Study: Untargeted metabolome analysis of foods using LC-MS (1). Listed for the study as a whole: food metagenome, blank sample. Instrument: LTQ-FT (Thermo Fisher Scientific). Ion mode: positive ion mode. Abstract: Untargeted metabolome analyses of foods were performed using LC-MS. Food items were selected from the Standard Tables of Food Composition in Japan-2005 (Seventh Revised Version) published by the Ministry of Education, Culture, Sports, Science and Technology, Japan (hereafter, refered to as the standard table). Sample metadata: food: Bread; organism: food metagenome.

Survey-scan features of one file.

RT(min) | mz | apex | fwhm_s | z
100.46 | 991.673 | 9.5e5 | 30 | 1
100.62 | 1048.635 | 2.2e5 | 15 | 1
100.65 | 531.317 | 3.4e5 | 13 | 1
100.68 | 1026.650 | 7.9e5 | 15 | 1
100.68 | 548.343 | 6.7e5 | 13 | 1
100.68 | 1078.656 | 2.8e5 | 10 | 1
100.68 | 562.360 | 1.7e5 | 13 | 1
100.68 | 601.371 | 1.3e5 | 13 | 1
100.68 | 553.300 | 1.2e5 | 13 | 1
100.89 | 883.578 | 2.9e5 | 11 | 1
100.89 | 413.290 | 1.8e5 | 13 | 1
100.89 | 725.576 | 1.6e5 | 13 | 1
101.05 | 975.628 | 1.5e5 | 12 | -
101.18 | 280.264 | 1.4e5 | 14 | 1
101.24 | 990.640 | 1.4e5 | 50 | -
101.39 | 883.576 | 6.2e5 | 19 | 1
101.39 | 992.656 | 1.5e5 | 22 | -
101.42 | 975.629 | 1.5e5 | 26 | 1
101.45 | 413.289 | 2.1e6 | 14 | 1
101.45 | 725.575 | 6.8e5 | 14 | 1
101.45 | 878.623 | 3.7e5 | 14 | 1
101.45 | 1037.865 | 1.8e5 | 12 | 1
101.76 | 991.675 | 1.6e5 | 27 | 1
101.76 | 459.311 | 1.4e5 | 13 | 1
101.79 | 490.353 | 1.8e5 | 13 | 1
101.95 | 724.449 | 2.8e5 | 18 | 1
102.09 | 625.560 | 1.5e5 | 18 | 1
102.31 | 808.626 | 5.2e5 | 19 | 1
102.34 | 650.412 | 3.4e5 | 14 | 1
102.34 | 887.809 | 2.2e5 | 10 | 1
102.36 | 937.865 | 1.3e5 | 14 | 1
102.60 | 970.613 | 1.4e5 | 16 | 1
102.70 | 808.398 | 1.5e5 | 11 | 1
102.79 | 326.305 | 6.1e5 | 16 | 1
102.85 | 625.558 | 1.2e6 | 12 | 1
102.85 | 937.845 | 6.0e5 | 14 | 1
102.87 | 650.412 | 3.6e5 | 16 | 1
102.87 | 624.433 | 2.2e5 | 14 | 1
102.87 | 639.539 | 1.4e5 | 12 | 1
102.99 | 576.374 | 1.3e6 | 13 | 1
102.99 | 474.358 | 1.8e5 | 13 | 1
103.02 | 590.390 | 1.1e6 | 13 | 1
103.02 | 581.330 | 3.8e5 | 13 | 1
103.02 | 629.401 | 3.4e5 | 11 | 1
103.02 | 1134.720 | 1.9e5 | 11 | 1
103.05 | 1139.676 | 2.5e5 | 10 | 1
103.31 | 651.575 | 2.7e5 | 11 | 1
103.31 | 963.863 | 1.5e5 | 13 | 1
103.40 | 550.396 | 1.9e5 | 15 | 1
103.40 | 555.351 | 1.4e5 | 15 | 1
103.43 | 564.411 | 2.2e5 | 13 | 1
103.43 | 712.538 | 1.4e5 | 15 | 1
103.46 | 990.638 | 3.3e5 | 35 | 1
103.49 | 995.594 | 1.4e5 | 33 | 1
103.53 | 1004.656 | 1.8e5 | 35 | 1
103.62 | 590.390 | 5.0e5 | 14 | 1
103.66 | 576.375 | 4.7e5 | 14 | 1
103.66 | 629.402 | 2.8e5 | 14 | 1
103.66 | 1134.719 | 2.1e5 | 10 | 1
103.66 | 1139.676 | 2.1e5 | 12 | 1
103.66 | 581.331 | 1.4e5 | 18 | 1
103.99 | 550.396 | 2.4e5 | 16 | 1
103.99 | 564.411 | 2.3e5 | 14 | 1
103.99 | 555.351 | 1.6e5 | 16 | 1
104.19 | 939.641 | 2.1e5 | 10 | 1
104.25 | 696.542 | 1.4e5 | 23 | -
104.28 | 512.341 | 1.4e5 | 17 | 1
104.34 | 979.598 | 3.5e5 | 50 | -
104.34 | 516.426 | 3.1e5 | 13 | 1
104.50 | 988.656 | 7.3e5 | 36 | 1
104.50 | 615.498 | 7.0e5 | 42 | -
104.50 | 980.603 | 1.8e5 | 40 | 1
104.54 | 777.553 | 2.3e5 | 32 | 1
104.60 | 616.503 | 2.6e5 | 38 | 1
104.63 | 974.640 | 6.6e5 | 48 | 1
104.76 | 939.638 | 6.7e5 | 17 | 1
104.76 | 441.321 | 4.6e5 | 17 | 1
104.76 | 934.685 | 1.9e5 | 15 | 1
104.76 | 753.608 | 1.7e5 | 17 | 1
104.85 | 282.279 | 1.5e5 | 7 | -
104.95 | 282.279 | 3.7e5 | 6 | 1
104.95 | 684.542 | 1.3e5 | 13 | 1
104.95 | 972.628 | 1.2e5 | 15 | -
